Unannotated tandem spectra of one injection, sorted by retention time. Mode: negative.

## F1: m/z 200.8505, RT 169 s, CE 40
99.9244 : 100
100.9245 : 1
158.8921 : 4

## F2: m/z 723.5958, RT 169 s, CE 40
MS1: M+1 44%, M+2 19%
68.9232 : 10
121.0650 : 3
283.2641 : 100
284.2679 : 6
481.3837 : 4
723.5964 : 25

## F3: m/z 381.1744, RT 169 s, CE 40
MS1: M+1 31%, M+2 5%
62.9450 : 2
64.0077 : 2
96.9588 : 6
99.9244 : 70
115.9193 : 34
116.9272 : 100
228.9887 : 3
300.1289 : 2
381.1757 : 68

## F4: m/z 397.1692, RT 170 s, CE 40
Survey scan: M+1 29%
70.0332 : 4
96.9585 : 6
99.9243 : 34
100.9323 : 6
115.9194 : 100
116.9194 : 4
116.9271 : 8
178.9936 : 4
377.0086 : 4
397.1712 : 98

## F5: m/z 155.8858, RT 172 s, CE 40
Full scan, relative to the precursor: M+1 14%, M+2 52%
58.0284 : 3
81.0038 : 1
84.0439 : 5
113.9250 : 2
138.0556 : 1
139.8909 : 8
155.8860 : 100

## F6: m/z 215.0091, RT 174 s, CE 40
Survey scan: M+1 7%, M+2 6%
114.9328 : 2
116.9942 : 3
128.9945 : 3
144.0079 : 13
166.9918 : 4
171.0192 : 2
182.8589 : 35
194.9870 : 4
197.8559 : 5
215.0097 : 100

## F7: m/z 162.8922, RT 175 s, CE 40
68.9941 : 1
91.0179 : 1
92.9943 : 5
116.9199 : 3
118.9230 : 1
118.9914 : 1
119.0490 : 1
142.9914 : 3
145.8894 : 6
162.8926 : 100

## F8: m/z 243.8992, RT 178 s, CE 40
61.9868 : 100
99.9243 : 7
100.9244 : 5
115.9193 : 2
151.9127 : 2
158.8919 : 2
159.8929 : 37
197.9059 : 19
200.8506 : 13
243.8997 : 18

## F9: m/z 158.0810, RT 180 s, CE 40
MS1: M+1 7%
58.0284 : 20
98.0596 : 4
99.9244 : 3
114.0911 : 7
115.9194 : 100
116.0704 : 24
116.9273 : 5
140.0707 : 7
141.8893 : 4
158.0813 : 10

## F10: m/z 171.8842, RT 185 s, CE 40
58.0284 : 16
61.9868 : 72
93.9134 : 1
112.0755 : 7
125.8912 : 100
128.1069 : 10
130.0861 : 36
154.0868 : 9
171.8839 : 7

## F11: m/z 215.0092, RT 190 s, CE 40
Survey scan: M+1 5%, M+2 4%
114.9327 : 3
116.9944 : 3
128.9944 : 3
144.0081 : 17
166.9916 : 4
171.0192 : 3
182.8593 : 39
194.9863 : 5
197.8564 : 4
215.0098 : 100

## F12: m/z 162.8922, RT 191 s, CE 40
91.0177 : 1
92.9943 : 6
116.9195 : 4
116.9268 : 1
118.9915 : 1
119.0126 : 1
119.0491 : 1
142.9917 : 3
145.8894 : 7
162.8926 : 100

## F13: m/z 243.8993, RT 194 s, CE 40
61.9868 : 100
99.9243 : 5
100.9245 : 3
115.9195 : 2
119.9224 : 2
151.9123 : 2
159.8929 : 23
197.9059 : 22
200.8507 : 7
243.8997 : 20

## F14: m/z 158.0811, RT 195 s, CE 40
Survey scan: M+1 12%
58.0283 : 22
98.0596 : 4
99.9243 : 3
114.0912 : 7
115.9194 : 100
116.0704 : 31
116.9276 : 4
140.0708 : 7
141.8892 : 6
158.0813 : 12

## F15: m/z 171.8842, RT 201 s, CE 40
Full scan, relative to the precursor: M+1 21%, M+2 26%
58.0283 : 19
61.9868 : 75
112.0756 : 10
125.8911 : 100
128.1069 : 13
130.0861 : 42
134.0191 : 2
154.0861 : 10
169.8890 : 2
171.8840 : 6

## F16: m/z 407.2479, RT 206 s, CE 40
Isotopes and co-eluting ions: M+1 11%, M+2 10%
121.0315 : 4
147.0837 : 6
233.1033 : 2
277.0768 : 1
319.1229 : 4
321.1388 : 2
361.1712 : 2
363.1862 : 100
407.2486 : 4

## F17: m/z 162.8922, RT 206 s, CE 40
68.9940 : 1
91.0176 : 1
92.9943 : 6
116.9196 : 4
118.9232 : 1
118.9913 : 1
119.0480 : 1
142.9914 : 3
145.8895 : 7
162.8925 : 100

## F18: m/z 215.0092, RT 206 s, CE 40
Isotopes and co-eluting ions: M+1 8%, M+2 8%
99.9241 : 3
116.9945 : 4
128.9944 : 3
144.0077 : 13
166.9916 : 6
171.0190 : 3
182.8595 : 40
194.9869 : 5
197.8561 : 6
215.0097 : 100

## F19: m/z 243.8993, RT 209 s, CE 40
61.9868 : 100
99.9243 : 5
100.9246 : 4
115.9193 : 2
119.9225 : 2
151.9125 : 2
159.8929 : 25
197.9059 : 19
200.8507 : 8
243.8998 : 18

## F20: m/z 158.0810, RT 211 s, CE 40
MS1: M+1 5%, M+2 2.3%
58.0283 : 22
98.0598 : 3
99.9243 : 4
114.0910 : 7
115.9194 : 100
116.0704 : 27
116.9272 : 4
140.0705 : 6
141.8892 : 6
158.0811 : 10

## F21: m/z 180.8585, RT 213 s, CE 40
68.9942 : 4
92.9924 : 20
115.9197 : 3
132.9895 : 3
136.9825 : 24
140.9945 : 3
161.0024 : 3
163.8867 : 15
164.8945 : 6
180.8584 : 100

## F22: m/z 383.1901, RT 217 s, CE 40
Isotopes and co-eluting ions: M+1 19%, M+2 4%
99.9244 : 60
115.0828 : 2
115.9194 : 42
116.9272 : 100
238.9936 : 3
248.0312 : 2
302.9880 : 3
355.8925 : 2
371.1882 : 3
383.1910 : 90

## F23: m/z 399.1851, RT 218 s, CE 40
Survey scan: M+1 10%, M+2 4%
98.9432 : 2
99.9243 : 24
100.9323 : 2
109.1060 : 2
115.9194 : 88
116.9276 : 3
199.0184 : 2
290.9880 : 2
367.1946 : 2
399.1857 : 100

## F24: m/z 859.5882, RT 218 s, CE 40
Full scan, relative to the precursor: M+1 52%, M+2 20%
72.0908 : 2
99.9245 : 3
100.9322 : 3
115.9194 : 100
116.9280 : 2
158.9745 : 19
585.0137 : 3
706.7220 : 2
836.0078 : 2

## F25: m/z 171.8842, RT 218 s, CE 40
58.0283 : 25
61.9868 : 69
112.0754 : 11
125.8912 : 100
128.1068 : 14
130.0861 : 42
154.0863 : 10
171.8840 : 7

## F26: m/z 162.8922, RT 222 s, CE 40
68.9942 : 1
70.0121 : 1
91.0175 : 1
92.9943 : 6
116.9195 : 4
118.9912 : 2
119.0491 : 1
142.9917 : 3
145.8894 : 7
162.8926 : 100

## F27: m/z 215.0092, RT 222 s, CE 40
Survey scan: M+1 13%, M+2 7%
116.9274 : 3
128.9946 : 3
144.0078 : 12
166.9919 : 5
172.0036 : 2
173.0706 : 2
182.8596 : 43
194.9868 : 5
197.8561 : 3
215.0097 : 100

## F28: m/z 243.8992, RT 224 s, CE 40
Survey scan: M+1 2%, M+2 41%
61.9868 : 100
99.9244 : 5
100.9246 : 3
119.9225 : 2
151.9124 : 2
158.8922 : 2
159.8929 : 25
197.9059 : 19
200.8507 : 9
243.8997 : 18

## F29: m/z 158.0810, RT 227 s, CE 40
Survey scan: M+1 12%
58.0283 : 21
98.0601 : 4
99.9243 : 4
114.0910 : 7
115.9194 : 100
116.0704 : 25
116.9272 : 3
140.0706 : 6
141.8892 : 6
158.0813 : 12

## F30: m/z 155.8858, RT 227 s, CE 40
58.0284 : 2
84.0439 : 4
85.0284 : 1
139.8910 : 9
155.8860 : 100

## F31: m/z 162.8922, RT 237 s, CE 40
68.9943 : 1
70.0116 : 1
91.0178 : 1
92.9942 : 6
116.9198 : 3
118.9911 : 1
142.9919 : 3
145.8895 : 6
149.0474 : 1
162.8926 : 100

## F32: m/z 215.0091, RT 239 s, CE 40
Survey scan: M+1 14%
116.9272 : 4
116.9941 : 5
128.9947 : 4
144.0079 : 17
166.9914 : 6
177.8797 : 3
182.8586 : 48
194.9870 : 7
197.8559 : 6
215.0098 : 100

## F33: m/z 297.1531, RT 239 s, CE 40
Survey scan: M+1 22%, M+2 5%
79.9556 : 2
183.0113 : 49
184.0190 : 4
197.0269 : 5
216.0096 : 2
228.9896 : 3
230.0250 : 1
256.9838 : 2
276.9893 : 2
297.1529 : 100

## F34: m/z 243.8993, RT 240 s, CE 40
61.9868 : 100
99.9243 : 6
100.9245 : 3
115.9194 : 2
119.9222 : 2
151.9125 : 3
159.8930 : 27
197.9059 : 19
200.8507 : 8
243.8998 : 18

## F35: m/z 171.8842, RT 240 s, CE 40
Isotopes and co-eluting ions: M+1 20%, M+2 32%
58.0283 : 21
61.9869 : 67
84.0151 : 2
112.0751 : 12
125.8912 : 100
128.1066 : 15
130.0861 : 43
139.8910 : 2
154.0863 : 12
171.8838 : 6

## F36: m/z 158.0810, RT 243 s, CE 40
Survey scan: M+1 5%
58.0283 : 24
98.0598 : 5
99.9243 : 3
114.0912 : 7
115.9194 : 100
116.0704 : 33
116.9272 : 3
140.0706 : 8
141.8894 : 6
158.0813 : 12

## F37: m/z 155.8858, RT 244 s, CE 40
58.0283 : 4
84.0439 : 4
139.8908 : 10
155.8860 : 100

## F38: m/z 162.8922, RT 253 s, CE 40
91.0178 : 1
92.9943 : 6
116.9198 : 3
118.9914 : 1
119.0491 : 1
142.9251 : 1
142.9916 : 2
145.8896 : 6
162.8926 : 100

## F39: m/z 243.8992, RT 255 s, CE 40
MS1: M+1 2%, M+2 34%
61.9868 : 100
99.9244 : 5
100.9246 : 3
115.9193 : 2
151.9124 : 2
158.8922 : 2
159.8929 : 29
197.9058 : 21
200.8506 : 8
243.8998 : 19

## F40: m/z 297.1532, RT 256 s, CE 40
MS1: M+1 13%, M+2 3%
79.9556 : 2
183.0114 : 52
184.0188 : 3
197.0274 : 5
216.0100 : 3
228.9888 : 2
256.9844 : 3
258.9602 : 1
276.9911 : 2
297.1530 : 100

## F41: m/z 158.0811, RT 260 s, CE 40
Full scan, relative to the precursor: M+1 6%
58.0283 : 21
98.0598 : 5
99.9243 : 3
114.0911 : 7
115.9194 : 100
116.0704 : 27
116.9274 : 5
140.0703 : 7
141.8890 : 7
158.0813 : 12

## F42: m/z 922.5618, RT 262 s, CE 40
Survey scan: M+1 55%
78.9577 : 28
224.0710 : 6
283.2429 : 35
327.2341 : 100
492.2787 : 6
552.3103 : 9
694.2021 : 6
817.6942 : 6
862.5324 : 36
892.4227 : 6

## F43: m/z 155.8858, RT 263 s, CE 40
55.0131 : 1
58.0282 : 3
84.0439 : 5
85.0276 : 1
95.9886 : 1
125.0686 : 1
139.8911 : 9
147.1889 : 1
155.8861 : 100

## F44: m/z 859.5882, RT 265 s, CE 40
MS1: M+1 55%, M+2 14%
65.0565 : 2
99.9243 : 3
100.9314 : 2
101.8898 : 2
115.9194 : 100
116.9272 : 4
158.9746 : 24
481.7491 : 2
540.2369 : 2
684.8152 : 2

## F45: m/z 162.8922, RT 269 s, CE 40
68.9942 : 1
69.0892 : 2
91.0176 : 1
92.9944 : 7
116.9196 : 3
118.9915 : 2
119.0491 : 1
142.9919 : 4
145.8894 : 7
162.8925 : 100

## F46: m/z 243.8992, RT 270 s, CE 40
61.9868 : 100
99.9244 : 5
100.9245 : 3
115.9195 : 3
151.9126 : 2
158.8921 : 2
159.8929 : 29
197.9059 : 20
200.8506 : 8
243.8998 : 19

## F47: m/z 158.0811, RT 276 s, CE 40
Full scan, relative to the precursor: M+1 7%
58.0283 : 23
98.0597 : 5
99.9244 : 4
114.0912 : 7
115.9194 : 100
116.0704 : 29
116.9275 : 4
140.0707 : 7
141.8892 : 5
158.0813 : 11

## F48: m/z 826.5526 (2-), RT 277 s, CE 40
168.0423 : 4
277.2169 : 18
278.2203 : 15
279.2329 : 50
280.2366 : 46
281.2386 : 21
371.2441 : 2
764.5251 : 4
765.5309 : 7
766.5318 : 100

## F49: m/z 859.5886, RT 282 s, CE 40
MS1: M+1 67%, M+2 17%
97.9157 : 2
99.9238 : 2
115.9194 : 100
116.9271 : 3
131.8473 : 2
158.9746 : 29
353.9352 : 2
423.7044 : 2
600.7240 : 2
707.6893 : 2

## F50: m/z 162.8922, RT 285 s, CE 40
61.9865 : 1
68.9942 : 1
91.0174 : 1
92.9943 : 7
116.9195 : 3
118.9915 : 2
135.0446 : 1
142.9917 : 4
145.8896 : 5
162.8926 : 100

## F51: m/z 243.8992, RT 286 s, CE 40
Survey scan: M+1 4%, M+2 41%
61.9868 : 100
99.9243 : 6
100.9247 : 3
115.9194 : 4
119.9225 : 2
151.9123 : 2
159.8929 : 28
197.9059 : 18
200.8507 : 9
243.8998 : 16

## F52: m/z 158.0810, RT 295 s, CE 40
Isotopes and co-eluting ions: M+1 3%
58.0283 : 28
98.0598 : 6
100.9321 : 3
114.0911 : 9
115.9194 : 100
116.0704 : 34
116.9277 : 4
140.0706 : 7
141.8889 : 5
158.0813 : 16

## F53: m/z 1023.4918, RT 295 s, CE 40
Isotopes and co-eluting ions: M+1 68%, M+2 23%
90.9223 : 34
90.9319 : 99
91.9299 : 90
93.9457 : 33
109.9407 : 19
146.9224 : 25
147.9205 : 14
149.9358 : 100
192.9282 : 18
193.9261 : 41

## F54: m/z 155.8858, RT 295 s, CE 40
57.0330 : 1
58.0283 : 2
84.0440 : 3
85.0051 : 1
85.0281 : 1
90.1067 : 1
93.9591 : 1
139.8911 : 10
155.8860 : 100

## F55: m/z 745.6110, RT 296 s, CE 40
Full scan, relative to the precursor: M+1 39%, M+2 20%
78.9575 : 100
114.8732 : 16
283.2908 : 16
420.3799 : 17
685.5255 : 79
699.6082 : 36

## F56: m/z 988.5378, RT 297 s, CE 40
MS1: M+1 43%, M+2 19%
99.9244 : 3
115.9194 : 100
116.9268 : 2
158.9745 : 28
160.0047 : 2
257.8878 : 2
308.0384 : 1
859.2787 : 2

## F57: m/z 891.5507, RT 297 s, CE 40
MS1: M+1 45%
61.9869 : 100
67.0033 : 2
69.9257 : 4
220.8211 : 2
365.3996 : 2
428.7695 : 2
434.3377 : 2
511.6523 : 2
514.5519 : 2
741.5352 : 2

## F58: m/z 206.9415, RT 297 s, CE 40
92.9945 : 4
116.9950 : 8
118.9917 : 7
148.8993 : 3
162.9817 : 9
164.8946 : 100
166.9921 : 6
174.8603 : 6
186.9986 : 8
206.9425 : 15

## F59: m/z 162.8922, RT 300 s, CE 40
68.9943 : 1
69.9793 : 1
91.0174 : 1
92.9943 : 7
94.9921 : 1
118.9915 : 2
119.0489 : 1
142.9916 : 3
145.8896 : 6
162.8926 : 100

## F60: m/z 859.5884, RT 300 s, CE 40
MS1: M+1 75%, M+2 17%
115.9194 : 100
116.9273 : 3
158.9742 : 22
272.8258 : 2
623.9492 : 2

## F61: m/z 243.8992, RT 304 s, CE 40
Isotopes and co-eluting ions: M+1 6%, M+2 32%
61.9868 : 100
99.9243 : 11
100.9245 : 6
115.9193 : 10
158.8928 : 3
159.8929 : 44
197.9056 : 17
199.8503 : 2
200.8504 : 15
243.8993 : 15

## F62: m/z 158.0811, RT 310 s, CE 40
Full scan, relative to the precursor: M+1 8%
58.0283 : 24
98.0597 : 4
99.9243 : 4
114.0911 : 8
115.9194 : 100
116.0704 : 30
116.9272 : 4
140.0705 : 6
141.8890 : 3
158.0813 : 12

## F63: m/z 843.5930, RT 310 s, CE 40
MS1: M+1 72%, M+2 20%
69.0800 : 10
99.9241 : 3
115.9194 : 100
116.9268 : 2
158.9746 : 24
275.7355 : 3
594.2191 : 3
628.1079 : 3
702.6642 : 3

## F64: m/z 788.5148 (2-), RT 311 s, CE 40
140.0102 : 10
279.2331 : 47
280.2363 : 55
281.2393 : 21
283.2432 : 15
284.2475 : 12
327.2333 : 41
328.2371 : 45
329.2401 : 21
788.5170 : 100

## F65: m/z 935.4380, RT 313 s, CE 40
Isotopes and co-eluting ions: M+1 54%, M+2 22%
78.9575 : 100
194.0212 : 8
196.0380 : 13
270.9654 : 9
279.2324 : 16
384.2949 : 7
477.2795 : 8
535.2105 : 15
579.2025 : 30
843.4254 : 12

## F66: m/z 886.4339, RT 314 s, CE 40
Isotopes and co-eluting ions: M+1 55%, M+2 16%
78.9575 : 100
99.9244 : 26
114.9481 : 10
115.9193 : 14
179.8914 : 27
196.8940 : 40
279.2332 : 17
542.1965 : 21
826.3881 : 16
886.4295 : 23

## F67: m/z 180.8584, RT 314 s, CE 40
68.9940 : 2
79.9559 : 2
92.9926 : 4
132.9895 : 2
136.9823 : 5
160.9848 : 2
161.0015 : 2
163.8867 : 7
164.8952 : 5
180.8585 : 100

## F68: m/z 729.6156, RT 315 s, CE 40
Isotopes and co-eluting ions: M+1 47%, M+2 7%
58.8888 : 75
134.1234 : 75
395.2489 : 86
485.6622 : 77
608.6556 : 87
643.8000 : 100

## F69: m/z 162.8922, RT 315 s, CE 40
68.9942 : 1
92.9943 : 9
94.9924 : 1
116.9195 : 4
118.9230 : 1
118.9914 : 2
142.9241 : 1
142.9915 : 4
145.8894 : 7
162.8926 : 100

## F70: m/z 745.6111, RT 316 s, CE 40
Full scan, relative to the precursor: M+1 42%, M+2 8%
78.9576 : 28
102.0020 : 15
152.9944 : 21
178.9682 : 13
253.2189 : 34
281.2485 : 100
624.0942 : 14
643.9438 : 16
699.6002 : 32

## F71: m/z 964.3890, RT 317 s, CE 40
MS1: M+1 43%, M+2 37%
78.9575 : 63
115.9193 : 71
121.9998 : 10
146.8979 : 11
158.9745 : 23
162.8922 : 28
241.8605 : 9
242.8600 : 51
604.1622 : 21
932.4017 : 100

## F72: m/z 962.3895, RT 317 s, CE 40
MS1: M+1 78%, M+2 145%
78.9575 : 52
121.9999 : 9
159.8927 : 18
160.8916 : 37
239.8605 : 19
240.8597 : 40
526.2554 : 9
602.1573 : 14
714.1760 : 9
930.3993 : 100

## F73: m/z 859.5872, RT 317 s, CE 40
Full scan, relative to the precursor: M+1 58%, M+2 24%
78.9574 : 2
99.9247 : 2
115.9194 : 100
116.9274 : 3
151.1505 : 2
158.9745 : 23
173.1217 : 2
384.0145 : 2
422.7573 : 2
745.4287 : 2

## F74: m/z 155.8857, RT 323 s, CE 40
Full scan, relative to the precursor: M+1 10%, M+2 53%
57.0326 : 1
58.0283 : 4
58.9528 : 1
84.0441 : 7
85.0281 : 1
87.9565 : 1
112.0752 : 1
123.0313 : 1
139.8910 : 10
155.8860 : 100

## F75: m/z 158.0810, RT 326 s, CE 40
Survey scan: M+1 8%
58.0283 : 22
98.0596 : 4
100.9323 : 2
114.0911 : 6
115.9194 : 100
116.0704 : 25
116.9272 : 3
140.0703 : 6
141.8892 : 3
158.0813 : 9

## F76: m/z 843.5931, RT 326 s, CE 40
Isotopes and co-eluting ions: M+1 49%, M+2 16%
61.9868 : 8
71.9523 : 2
99.9242 : 5
115.9194 : 100
116.9271 : 2
119.0002 : 3
158.9747 : 24
229.7696 : 2
309.9672 : 3
367.7936 : 2

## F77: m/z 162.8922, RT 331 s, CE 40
68.9944 : 1
92.9943 : 8
102.9984 : 1
118.9914 : 2
135.0442 : 1
142.9917 : 4
145.8895 : 6
162.8926 : 100

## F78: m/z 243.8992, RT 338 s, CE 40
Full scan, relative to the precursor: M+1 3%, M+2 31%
61.9868 : 100
99.9243 : 12
100.9246 : 5
115.9194 : 11
158.8928 : 3
159.8929 : 58
197.9059 : 17
199.8515 : 3
200.8505 : 14
243.9000 : 14

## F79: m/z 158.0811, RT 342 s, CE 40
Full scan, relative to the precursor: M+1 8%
58.0283 : 21
98.0597 : 5
100.9321 : 2
114.0912 : 8
115.9194 : 100
116.0704 : 25
116.9271 : 3
140.0707 : 7
141.8890 : 5
158.0813 : 11

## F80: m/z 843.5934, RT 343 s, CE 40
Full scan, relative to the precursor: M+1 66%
61.9869 : 11
74.1089 : 2
99.9248 : 3
100.9323 : 3
115.9194 : 100
133.8306 : 2
158.9744 : 26
241.8495 : 2
362.2444 : 2
384.0181 : 3

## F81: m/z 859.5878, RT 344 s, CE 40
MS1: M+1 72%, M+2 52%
99.9245 : 2
100.9322 : 3
115.9194 : 100
116.9273 : 4
153.0968 : 2
158.9746 : 28
356.3433 : 2
425.7873 : 2
650.6713 : 2

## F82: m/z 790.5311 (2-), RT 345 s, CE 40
255.2329 : 50
279.2321 : 43
280.2358 : 43
281.2385 : 18
327.2337 : 32
329.2491 : 22
330.2527 : 37
331.2555 : 22
730.5336 : 49
790.5355 : 100

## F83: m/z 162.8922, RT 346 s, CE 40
68.9940 : 1
92.9943 : 8
116.9196 : 1
118.9236 : 1
118.9911 : 1
119.0491 : 1
135.0442 : 1
142.9919 : 3
145.8896 : 7
162.8926 : 100

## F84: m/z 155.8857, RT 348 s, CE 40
58.0282 : 3
58.0460 : 1
84.0439 : 4
85.0278 : 1
139.8910 : 8
155.8860 : 100

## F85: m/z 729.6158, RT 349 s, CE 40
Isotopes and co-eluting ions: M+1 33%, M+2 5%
82.9846 : 22
193.9487 : 25
255.2340 : 45
279.2333 : 100
487.7167 : 30
721.7156 : 29

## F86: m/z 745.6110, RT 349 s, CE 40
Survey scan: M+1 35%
70.0795 : 27
78.9578 : 52
95.9968 : 17
152.9943 : 27
191.2083 : 21
217.1152 : 21
255.2338 : 69
279.2323 : 100
327.2329 : 22
699.6077 : 31

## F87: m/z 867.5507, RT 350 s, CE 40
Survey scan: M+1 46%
61.9868 : 100
126.9894 : 2
255.2345 : 2
327.2372 : 2
464.7978 : 2
657.3362 : 2
750.1733 : 2

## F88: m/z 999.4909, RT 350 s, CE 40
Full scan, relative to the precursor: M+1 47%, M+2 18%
90.9225 : 28
90.9321 : 98
91.9300 : 100
93.9457 : 25
107.9249 : 17
146.9220 : 18
149.9360 : 93
192.9277 : 15
193.9262 : 47
538.8347 : 19

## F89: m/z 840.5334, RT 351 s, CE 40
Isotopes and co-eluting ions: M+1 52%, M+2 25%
78.9574 : 38
115.9195 : 28
255.2333 : 98
283.2451 : 23
327.2355 : 100
480.3065 : 16
561.8769 : 17
655.1869 : 18
707.7067 : 17
790.5296 : 74

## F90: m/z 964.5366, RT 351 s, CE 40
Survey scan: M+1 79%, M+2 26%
69.9572 : 2
99.9242 : 3
100.9324 : 2
115.9194 : 100
116.9271 : 4
158.9744 : 23
447.3781 : 1
479.0805 : 1
569.3788 : 1
713.9677 : 1

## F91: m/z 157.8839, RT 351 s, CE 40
58.0283 : 16
98.0597 : 3
112.0752 : 2
113.9247 : 2
114.0911 : 5
115.9195 : 2
116.0704 : 19
140.0703 : 6
141.8893 : 8
157.8843 : 100

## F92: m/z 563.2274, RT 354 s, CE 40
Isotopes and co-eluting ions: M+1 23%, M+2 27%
145.8897 : 2
146.8970 : 1
160.8920 : 2
161.8825 : 14
161.8945 : 5
162.8925 : 100
177.8792 : 1
178.8873 : 6
531.2385 : 48

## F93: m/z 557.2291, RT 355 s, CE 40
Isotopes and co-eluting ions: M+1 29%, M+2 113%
139.8908 : 2
140.8994 : 1
155.8861 : 15
156.8938 : 100
171.8817 : 3
172.8884 : 7
525.2396 : 43

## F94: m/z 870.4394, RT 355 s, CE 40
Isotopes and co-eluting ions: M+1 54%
78.9575 : 100
99.9242 : 28
115.9195 : 16
179.8914 : 28
180.8990 : 12
196.8942 : 41
399.2329 : 13
526.2049 : 29
810.3945 : 14
870.4360 : 24

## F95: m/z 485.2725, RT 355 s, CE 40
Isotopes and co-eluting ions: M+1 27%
98.1198 : 1
99.9244 : 10
100.9323 : 3
115.9194 : 95
116.9272 : 100
132.9223 : 1
426.7197 : 1
485.2739 : 16

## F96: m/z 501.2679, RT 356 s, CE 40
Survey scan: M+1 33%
99.9244 : 100
115.9194 : 16
116.9273 : 58
117.9352 : 2
132.9223 : 11

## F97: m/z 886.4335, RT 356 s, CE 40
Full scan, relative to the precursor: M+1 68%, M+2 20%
78.9575 : 100
99.9243 : 15
115.9194 : 15
116.9272 : 42
179.8913 : 42
180.8986 : 15
196.8944 : 52
219.9236 : 10
526.2041 : 96
544.2136 : 9

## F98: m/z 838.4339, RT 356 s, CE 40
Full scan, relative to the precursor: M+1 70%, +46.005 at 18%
78.9576 : 100
99.9244 : 37
115.9196 : 24
141.9588 : 23
179.8922 : 20
196.8947 : 47
279.2324 : 76
778.3787 : 33
820.4266 : 37
838.4329 : 61

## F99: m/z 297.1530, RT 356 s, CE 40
62.9623 : 4
69.0663 : 2
69.0701 : 2
183.0113 : 56
184.0196 : 3
197.0264 : 5
228.9905 : 2
256.9849 : 3
276.9902 : 2
297.1529 : 100

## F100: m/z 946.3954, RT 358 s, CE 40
78.9574 : 89
91.9025 : 14
160.8917 : 20
237.2756 : 15
240.8598 : 35
266.0966 : 15
399.0444 : 17
451.1484 : 15
865.4456 : 16
914.4078 : 100

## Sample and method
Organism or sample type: Mus musculus
Mass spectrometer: Thermo Q Exactive Plus Orbitrap
Preparation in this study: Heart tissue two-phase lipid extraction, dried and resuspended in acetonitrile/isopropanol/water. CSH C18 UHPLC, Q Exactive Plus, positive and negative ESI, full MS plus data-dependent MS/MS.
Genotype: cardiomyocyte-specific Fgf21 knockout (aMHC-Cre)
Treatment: transverse aortic constriction
Material: heart
Time: 8 weeks post-surgery
Method: negative ion mode, reversed phase C18
Study: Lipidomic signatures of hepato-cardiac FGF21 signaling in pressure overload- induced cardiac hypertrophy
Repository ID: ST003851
